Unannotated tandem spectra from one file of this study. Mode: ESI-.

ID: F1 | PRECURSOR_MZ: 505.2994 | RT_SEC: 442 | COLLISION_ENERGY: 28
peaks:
79.9564 [2.9]
96.9591 [13.3]
503.2863 [1.6]
505.3052 [100.0]

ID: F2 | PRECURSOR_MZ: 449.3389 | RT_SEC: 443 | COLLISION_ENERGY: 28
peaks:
138.0550 [10.0]
150.0552 [25.0]
167.0819 [46.4]
278.2484 [13.4]
298.2748 [13.5]
449.3387 [100.0]

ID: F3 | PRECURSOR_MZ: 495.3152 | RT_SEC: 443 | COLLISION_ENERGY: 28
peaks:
55.0336 [2.3]
55.0366 [4.1]
96.9591 [17.0]
333.2432 [5.6]
451.3438 [19.0]
493.3013 [7.4]
495.3170 [100.0]

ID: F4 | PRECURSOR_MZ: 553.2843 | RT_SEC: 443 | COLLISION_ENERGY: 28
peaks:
79.9564 [9.9]
95.9514 [3.6]
96.9591 [100.0]
551.3211 [7.3]

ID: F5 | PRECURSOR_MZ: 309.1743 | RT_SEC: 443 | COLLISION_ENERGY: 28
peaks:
96.9591 [18.8]
309.1741 [100.0]

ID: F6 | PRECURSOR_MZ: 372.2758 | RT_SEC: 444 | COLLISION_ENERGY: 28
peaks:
294.2802 [100.0]
342.3017 [62.9]

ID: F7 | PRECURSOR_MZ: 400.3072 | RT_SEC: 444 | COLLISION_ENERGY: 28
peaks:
71.0129 [100.0]
84.0446 [7.1]
225.2219 [22.1]
255.2327 [88.6]
256.2360 [13.9]
280.2640 [5.8]

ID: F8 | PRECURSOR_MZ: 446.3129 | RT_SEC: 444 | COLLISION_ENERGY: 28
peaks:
71.0130 [100.0]
255.2328 [73.4]

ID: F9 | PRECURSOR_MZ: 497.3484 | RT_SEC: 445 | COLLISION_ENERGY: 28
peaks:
61.9874 [30.2]
333.2441 [27.4]
451.3442 [100.0]
452.3480 [27.6]

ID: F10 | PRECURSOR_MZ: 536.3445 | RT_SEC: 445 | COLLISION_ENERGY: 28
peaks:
71.0129 [77.3]
255.2328 [100.0]
400.3069 [87.1]

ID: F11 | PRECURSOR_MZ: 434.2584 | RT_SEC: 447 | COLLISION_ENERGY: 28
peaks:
59.0129 [13.8]
71.0129 [6.4]
74.9900 [28.0]
123.0112 [100.0]
223.2062 [8.2]
266.2482 [8.2]
310.2386 [11.8]
364.2525 [8.8]
434.2581 [67.6]

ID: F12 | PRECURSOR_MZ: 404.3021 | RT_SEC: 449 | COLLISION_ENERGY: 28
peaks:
155.0819 [100.0]
